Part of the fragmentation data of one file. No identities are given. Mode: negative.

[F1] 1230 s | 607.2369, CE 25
peaks <- data.frame(mzs = c(573.1392, 563.2404, 563.1811, 562.2344, 561.2305, 542.2655, 541.2607, 540.2524, 257.0267, 216.0192, 215.0161, 193.0341, 175.0233, 154.9948, 153.0152, 126.9036, 113.0229, 96.9584),
  intensities = c(81, 980, 150, 902, 85, 183, 1000, 715, 94, 78, 339, 146, 68, 334, 56, 602, 129, 74))

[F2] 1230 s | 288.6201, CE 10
peaks <- data.frame(mzs = c(216.0669),
  intensities = c(1000))

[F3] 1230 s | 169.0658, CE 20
peaks <- data.frame(mzs = c(169.0658),
  intensities = c(1000))

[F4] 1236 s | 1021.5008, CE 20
peaks <- data.frame(mzs = c(541.2555, 540.2516, 539.2482, 481.2038),
  intensities = c(64, 306, 1000, 20))

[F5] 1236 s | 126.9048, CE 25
peaks <- data.frame(mzs = c(126.9048, 55.0298),
  intensities = c(1000, 7))

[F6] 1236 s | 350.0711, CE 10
peaks <- data.frame(mzs = c(350.0708, 270.1139),
  intensities = c(1000, 34))

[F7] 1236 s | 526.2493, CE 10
peaks <- data.frame(mzs = c(526.2481),
  intensities = c(1000))

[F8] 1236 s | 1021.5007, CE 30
peaks <- data.frame(mzs = c(541.2558, 540.2516, 539.2482, 113.0222),
  intensities = c(60, 302, 1000, 37))

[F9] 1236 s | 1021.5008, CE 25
peaks <- data.frame(mzs = c(541.2562, 540.2516, 539.2482, 113.0221),
  intensities = c(116, 380, 1000, 26))

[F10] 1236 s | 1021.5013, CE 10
peaks <- data.frame(mzs = c(541.2561, 540.2522, 539.2488),
  intensities = c(56, 292, 1000))

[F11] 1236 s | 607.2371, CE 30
peaks <- data.frame(mzs = c(562.2339, 561.2311, 540.2519, 539.2489, 405.2638, 257.0268, 255.0628, 215.0161, 193.0341, 187.0057, 175.0232, 154.9948, 153.0154, 133.0127, 116.9269, 113.0230, 85.0279, 72.9916),
  intensities = c(144, 733, 216, 1000, 92, 121, 61, 458, 263, 189, 63, 641, 89, 101, 64, 229, 59, 64))

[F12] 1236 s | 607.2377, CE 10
peaks <- data.frame(mzs = c(607.2376, 562.2347, 561.2314, 540.2533, 539.2487, 187.0061),
  intensities = c(1000, 168, 838, 28, 146, 44))

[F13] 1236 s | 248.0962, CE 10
peaks <- data.frame(mzs = c(248.0963, 247.0959),
  intensities = c(1000, 9))

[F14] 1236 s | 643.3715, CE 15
peaks <- data.frame(mzs = c(643.3713, 175.0247),
  intensities = c(1000, 10))

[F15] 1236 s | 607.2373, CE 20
peaks <- data.frame(mzs = c(562.2343, 561.2309, 540.2518, 539.2486, 248.0948, 215.0159, 193.0339, 187.0055, 175.0231, 154.9945, 116.9267, 113.0230),
  intensities = c(210, 1000, 84, 417, 21, 48, 38, 46, 31, 26, 26, 50))

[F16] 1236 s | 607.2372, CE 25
peaks <- data.frame(mzs = c(562.2340, 561.2309, 540.2521, 539.2488, 431.1737, 329.1594, 257.0265, 255.0628, 248.0950, 215.0161, 193.0341, 187.0058, 175.0232, 154.9948, 153.0151, 133.0125, 116.9269, 113.0230),
  intensities = c(196, 1000, 141, 668, 23, 38, 56, 29, 40, 224, 121, 113, 48, 175, 33, 23, 43, 110))

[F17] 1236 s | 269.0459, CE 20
peaks <- data.frame(mzs = c(269.0458, 225.1499),
  intensities = c(1000, 6))

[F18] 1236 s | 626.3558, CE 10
peaks <- data.frame(mzs = c(626.3554),
  intensities = c(1000))

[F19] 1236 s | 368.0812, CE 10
peaks <- data.frame(mzs = c(368.0809, 288.1241),
  intensities = c(1000, 6))

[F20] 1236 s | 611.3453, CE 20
peaks <- data.frame(mzs = c(611.3432, 565.1932, 543.2107, 497.1698, 464.1819, 389.1210, 359.0586, 337.0771, 307.1667, 287.0387, 257.0277, 215.0169, 193.0355, 175.0247, 174.9555, 154.9953, 113.0243, 112.9851),
  intensities = c(1000, 22, 42, 13, 27, 15, 18, 43, 93, 149, 45, 38, 61, 71, 13, 18, 97, 10))

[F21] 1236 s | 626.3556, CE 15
peaks <- data.frame(mzs = c(626.3552),
  intensities = c(1000))

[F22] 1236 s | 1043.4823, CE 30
peaks <- data.frame(mzs = c(562.2333, 561.2303, 540.2511, 539.2481, 511.2902, 503.1880, 482.2469, 481.2423, 257.0258, 215.0154, 193.0334, 187.0048, 175.0223, 154.9941, 153.0146, 133.0118, 113.0223, 85.0270),
  intensities = c(94, 498, 219, 1000, 40, 227, 50, 361, 89, 301, 151, 88, 68, 374, 66, 64, 212, 38))

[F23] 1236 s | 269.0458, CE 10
peaks <- data.frame(mzs = c(269.1756, 269.1394, 269.0457, 268.7796),
  intensities = c(19, 26, 1000, 17))

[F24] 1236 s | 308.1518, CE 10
peaks <- data.frame(mzs = c(308.1516),
  intensities = c(1000))

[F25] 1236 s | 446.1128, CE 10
peaks <- data.frame(mzs = c(446.1127, 366.1556, 175.0241),
  intensities = c(1000, 19, 6))

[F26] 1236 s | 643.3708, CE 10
peaks <- data.frame(mzs = c(643.3705),
  intensities = c(1000))

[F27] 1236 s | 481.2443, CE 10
peaks <- data.frame(mzs = c(308.1220, 307.1185, 175.0243, 159.1021, 113.0237),
  intensities = c(131, 1000, 193, 269, 185))

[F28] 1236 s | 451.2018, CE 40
peaks <- data.frame(mzs = c(80.9651),
  intensities = c(1000))

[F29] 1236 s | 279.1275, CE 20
peaks <- data.frame(mzs = c(279.1275, 151.0401, 96.9600),
  intensities = c(1000, 15, 41))

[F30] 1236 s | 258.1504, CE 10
peaks <- data.frame(mzs = c(258.1501, 228.1396),
  intensities = c(1000, 13))

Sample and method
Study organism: Homo sapiens
Title: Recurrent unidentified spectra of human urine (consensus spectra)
